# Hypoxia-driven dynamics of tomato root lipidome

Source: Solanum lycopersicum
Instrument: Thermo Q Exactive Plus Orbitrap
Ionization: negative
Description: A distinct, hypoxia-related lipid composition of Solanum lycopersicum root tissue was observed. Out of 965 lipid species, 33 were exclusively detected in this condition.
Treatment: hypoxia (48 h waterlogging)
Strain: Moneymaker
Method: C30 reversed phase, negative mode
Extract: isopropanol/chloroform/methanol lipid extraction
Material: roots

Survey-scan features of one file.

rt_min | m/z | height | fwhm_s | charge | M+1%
24.02 | 183.8971 | 8.3e4 | 27 | - | -
24.02 | 192.8897 | 8.1e4 | 23 | - | -
24.02 | 206.8827 | 7.8e4 | 26 | - | -
24.02 | 115.9236 | 7.5e4 | 26 | - | -
24.02 | 287.8663 | 7.4e4 | 21 | - | -
24.02 | 100.9447 | 7.3e4 | 23 | - | -
24.02 | 158.9814 | 7.1e4 | 25 | - | -
24.02 | 677.5512 | 6.9e4 | 6 | - | -
24.02 | 118.9315 | 6.4e4 | 23 | - | -
24.02 | 196.8784 | 6.3e4 | 19 | - | -
24.02 | 319.8730 | 6.3e4 | 21 | - | -
24.02 | 124.9901 | 6.0e4 | 27 | - | -
24.02 | 199.8504 | 6.0e4 | 18 | - | -
24.02 | 333.8562 | 5.9e4 | 21 | - | -
24.02 | 203.8832 | 5.7e4 | 23 | - | -
24.02 | 330.8573 | 5.4e4 | 19 | - | -
24.02 | 335.8562 | 5.3e4 | 16 | - | -
24.02 | 324.7951 | 5.1e4 | 6 | - | -
24.02 | 112.9907 | 5.1e4 | 30 | - | -
24.02 | 170.8324 | 5.0e4 | 15 | - | -
24.02 | 165.0548 | 4.9e4 | 35 | - | -
24.05 | 222.8779 | 5.2e5 | 23 | - | -
24.05 | 100.9246 | 2.6e5 | 26 | - | -
24.05 | 112.9809 | 2.2e5 | 11 | - | -
24.05 | 190.8877 | 2.1e5 | 23 | - | -
24.05 | 341.8575 | 2.1e5 | 24 | - | -
24.05 | 160.8917 | 1.9e5 | 24 | - | -
24.05 | 159.8929 | 1.6e5 | 24 | - | -
24.05 | 112.9875 | 1.6e5 | 29 | - | -
24.05 | 131.9144 | 1.4e5 | 24 | - | -
24.05 | 200.8583 | 1.3e5 | 19 | - | -
24.05 | 188.8872 | 1.3e5 | 23 | - | -
24.05 | 136.8905 | 1.2e5 | 21 | - | -
24.05 | 180.9725 | 1.1e5 | 24 | - | -
24.05 | 118.9352 | 1.1e5 | 23 | - | -
24.05 | 176.9125 | 8.9e4 | 21 | - | -
24.05 | 212.8491 | 8.2e4 | 21 | - | -
24.05 | 189.8883 | 8.2e4 | 23 | - | -
24.05 | 160.9901 | 7.8e4 | 23 | - | -
24.05 | 236.9301 | 7.7e4 | 23 | - | -
24.05 | 128.9273 | 7.1e4 | 23 | - | -
24.05 | 206.8503 | 6.8e4 | 19 | - | -
24.05 | 322.7979 | 6.8e4 | 16 | - | -
24.05 | 115.8785 | 6.6e4 | 24 | - | -
24.05 | 146.9266 | 6.5e4 | 24 | - | -
24.05 | 158.9685 | 6.3e4 | 26 | - | -
24.05 | 158.9090 | 5.9e4 | 27 | - | -
24.05 | 299.9192 | 5.7e4 | 24 | - | -
24.05 | 288.8651 | 5.7e4 | 21 | - | -
24.05 | 194.8826 | 5.6e4 | 23 | - | -
24.05 | 284.8673 | 5.4e4 | 23 | - | -
24.05 | 160.9345 | 5.4e4 | 19 | - | -
24.05 | 241.8565 | 5.3e4 | 13 | - | -
24.05 | 257.9085 | 5.3e4 | 23 | - | -
24.05 | 210.8483 | 4.9e4 | 26 | - | -
24.08 | 118.9229 | 4.6e5 | 21 | - | -
24.08 | 248.9604 | 2.2e5 | 23 | - | -
24.08 | 112.9461 | 1.9e5 | 11 | - | -
24.08 | 113.0240 | 1.8e5 | 6 | - | -
24.08 | 228.9055 | 1.2e5 | 27 | - | -
24.08 | 814.6334 | 7.3e4 | 8 | 1 | 54
24.08 | 158.9899 | 5.1e4 | 29 | - | -
24.10 | 223.0282 | 6.3e4 | 8 | - | -
24.10 | 271.0161 | 6.1e4 | 21 | - | -
24.13 | 928.7018 | 2.4e5 | 8 | 1 | 50
24.13 | 754.6575 | 2.1e5 | 8 | 1 | 44
24.13 | 239.0596 | 1.3e5 | 6 | - | -
24.13 | 165.0400 | 1.1e5 | 8 | - | -
24.13 | 313.0789 | 1.0e5 | 8 | - | -
24.13 | 822.6445 | 5.2e4 | 6 | - | -
24.21 | 912.7154 | 4.9e4 | 8 | 1 | 58
24.27 | 983.7324 | 1.0e5 | 7 | 1 | 65
24.27 | 193.9307 | 5.9e4 | 5 | - | -
24.30 | 840.6487 | 1.4e5 | 9 | - | -
24.30 | 154.0136 | 6.8e4 | 4 | - | -
24.32 | 991.7461 | 1.1e5 | 7 | 1 | 57
24.34 | 599.5413 | 2.6e5 | 19 | 1 | 50
24.37 | 133.9224 | 2.5e5 | 25 | - | -
24.37 | 114.9328 | 2.3e5 | 24 | - | -
24.37 | 235.0848 | 2.0e5 | 630 | - | -
24.37 | 726.6627 | 1.5e5 | 7 | 1 | 60
24.37 | 131.9144 | 9.7e4 | 24 | - | -
24.37 | 118.9352 | 7.1e4 | 24 | - | -
24.37 | 158.9675 | 5.1e4 | 23 | - | -
24.40 | 117.9273 | 4.6e5 | 25 | - | -
24.40 | 145.0495 | 4.0e5 | 233 | - | -
24.40 | 113.9249 | 3.2e5 | 25 | - | -
24.40 | 112.9802 | 2.4e5 | 25 | - | -
24.40 | 160.9728 | 2.2e5 | 25 | - | -
24.40 | 101.9323 | 2.1e5 | 24 | - | -
24.40 | 162.8925 | 1.9e5 | 24 | - | -
24.40 | 852.6489 | 1.7e5 | 10 | 1 | 50
24.40 | 258.9008 | 1.3e5 | 21 | 1 | 18
24.40 | 118.9256 | 1.2e5 | 25 | - | -
24.40 | 643.1791 | 1.0e5 | 25 | 1 | 56
24.40 | 112.9896 | 9.9e4 | 26 | - | -
24.40 | 189.8883 | 6.8e4 | 24 | - | -
24.40 | 180.8833 | 5.0e4 | 23 | - | -
24.40 | 112.9721 | 4.9e4 | 13 | - | -
24.42 | 117.9350 | 5.2e5 | 19 | - | -
24.42 | 145.9225 | 4.1e5 | 24 | - | -
24.42 | 156.9800 | 3.7e5 | 25 | - | -
24.42 | 220.8771 | 2.7e5 | 21 | - | -
24.42 | 219.8783 | 2.5e5 | 22 | - | -
24.42 | 216.8792 | 2.4e5 | 21 | - | -
24.42 | 189.9205 | 2.2e5 | 24 | - | -
24.42 | 100.9246 | 1.7e5 | 25 | - | -
24.42 | 221.8784 | 1.6e5 | 24 | - | -
24.42 | 190.8877 | 1.6e5 | 22 | - | -
24.42 | 218.8775 | 1.4e5 | 21 | - | -
24.42 | 248.9604 | 1.3e5 | 8 | - | -
24.42 | 145.9302 | 1.3e5 | 24 | - | -
24.42 | 187.8881 | 1.2e5 | 19 | - | -
24.42 | 156.8939 | 1.2e5 | 24 | - | -
24.42 | 159.8929 | 1.2e5 | 24 | - | -
24.42 | 184.8890 | 1.2e5 | 24 | - | -
24.42 | 160.9174 | 1.2e5 | 24 | - | -
24.42 | 188.8871 | 1.0e5 | 22 | - | -
24.42 | 112.9977 | 1.0e5 | 19 | - | -
24.42 | 127.0388 | 1.0e5 | 13 | - | -
24.42 | 180.9724 | 8.6e4 | 13 | - | -
24.42 | 192.8897 | 8.4e4 | 21 | - | -
24.42 | 200.8583 | 7.8e4 | 18 | - | -
24.42 | 186.8873 | 7.4e4 | 22 | - | -
24.42 | 161.8931 | 6.7e4 | 24 | - | -
24.42 | 206.8827 | 6.2e4 | 24 | - | -
24.42 | 158.8922 | 6.1e4 | 21 | - | -
24.42 | 101.9227 | 5.8e4 | 26 | - | -
24.45 | 222.8779 | 4.2e5 | 21 | - | -
24.45 | 113.0229 | 2.7e5 | 21 | - | -
24.45 | 118.9229 | 2.2e5 | 23 | - | -
24.45 | 112.9810 | 2.1e5 | 24 | - | -
24.45 | 142.9279 | 1.9e5 | 24 | - | -
24.45 | 916.7016 | 1.9e5 | 10 | 1 | 57
24.45 | 160.8917 | 1.3e5 | 24 | - | -
24.45 | 130.9278 | 1.2e5 | 24 | - | -
24.45 | 290.8659 | 7.8e4 | 24 | - | -
24.45 | 738.6621 | 7.7e4 | 11 | - | -
24.45 | 237.0804 | 7.5e4 | 339 | - | -
24.45 | 299.9192 | 7.3e4 | 23 | - | -
24.45 | 222.0304 | 6.8e4 | 230 | - | -
24.45 | 332.8268 | 6.6e4 | 10 | - | -
24.45 | 134.9206 | 6.3e4 | 24 | - | -
24.45 | 336.8559 | 6.1e4 | 21 | - | -
24.45 | 288.8650 | 6.1e4 | 22 | - | -
24.48 | 663.5727 | 2.6e5 | 10 | 1 | 60
24.48 | 224.8799 | 1.5e5 | 23 | - | -
24.48 | 148.9379 | 9.5e4 | 111 | - | -
24.51 | 134.8935 | 2.7e5 | 21 | - | -
24.51 | 164.8945 | 7.3e4 | 24 | - | -
24.51 | 210.8484 | 7.0e4 | 21 | - | -
24.51 | 209.8493 | 6.4e4 | 21 | - | -
24.51 | 111.0074 | 6.1e4 | 136 | - | -
24.51 | 206.8503 | 5.9e4 | 21 | - | -
24.51 | 208.8484 | 5.0e4 | 19 | - | -
24.51 | 214.8511 | 5.0e4 | 19 | - | -
24.53 | 212.8492 | 1.1e5 | 16 | - | -
24.53 | 136.8905 | 8.5e4 | 22 | - | -
24.53 | 158.9899 | 5.0e4 | 21 | - | -
24.56 | 383.2594 | 4.8e5 | 24 | 1 | 25
24.56 | 437.2059 | 1.8e5 | 22 | 1 | 32
24.56 | 127.0387 | 9.9e4 | 14 | - | -
24.56 | 193.0378 | 7.8e4 | 231 | - | -
24.56 | 124.9901 | 6.6e4 | 24 | - | -
24.56 | 793.6568 | 6.5e4 | 6 | 1 | 70
24.56 | 102.9321 | 5.0e4 | 88 | - | -
24.59 | 415.2241 | 2.1e5 | 25 | 1 | 29
24.59 | 407.1689 | 1.0e5 | 24 | - | -
24.59 | 160.9783 | 8.5e4 | 24 | - | -
24.59 | 885.6827 | 8.0e4 | 8 | 1 | 42
24.59 | 236.9301 | 5.7e4 | 23 | - | -
24.59 | 117.9237 | 5.2e4 | 24 | - | -
24.59 | 128.9273 | 5.0e4 | 22 | - | -
24.61 | 871.6673 | 4.9e5 | 17 | 1 | 62
24.61 | 433.3689 | 3.4e5 | 24 | 1 | 31
24.61 | 597.1891 | 1.9e5 | 11 | 1 | 41
24.61 | 926.6861 | 6.9e4 | 6 | - | -
24.64 | 121.0282 | 2.7e5 | 30 | - | -
24.64 | 159.9779 | 2.5e5 | 25 | - | -
24.64 | 551.1989 | 2.4e5 | 13 | 1 | 32
24.64 | 117.9178 | 1.9e5 | 24 | - | -
24.64 | 113.0242 | 1.4e5 | 24 | - | -
24.64 | 726.6618 | 6.2e4 | 6 | - | -
24.64 | 176.9125 | 5.2e4 | 25 | - | -
24.64 | 173.9254 | 4.9e4 | 25 | - | -
24.64 | 287.8663 | 4.8e4 | 24 | - | -
24.66 | 248.9604 | 1.6e5 | 10 | - | -
24.66 | 997.7478 | 9.9e4 | 7 | 1 | 73
24.66 | 613.5569 | 6.7e4 | 10 | 1 | 38
24.66 | 284.8673 | 5.3e4 | 21 | - | -
24.66 | 251.8854 | 5.3e4 | 10 | - | -
24.66 | 158.9690 | 4.9e4 | 6 | - | -
24.72 | 146.9224 | 4.1e5 | 196 | - | -
24.76 | 738.6622 | 1.6e5 | 9 | 1 | 44
24.76 | 127.0387 | 7.2e4 | 4 | - | -
24.77 | 112.9976 | 6.9e4 | 6 | - | -
24.77 | 849.6385 | 4.8e4 | 8 | 1 | 45
24.78 | 239.0596 | 1.3e5 | 5 | - | -
24.78 | 165.0399 | 1.1e5 | 5 | - | -
24.78 | 313.0787 | 8.7e4 | 5 | - | -
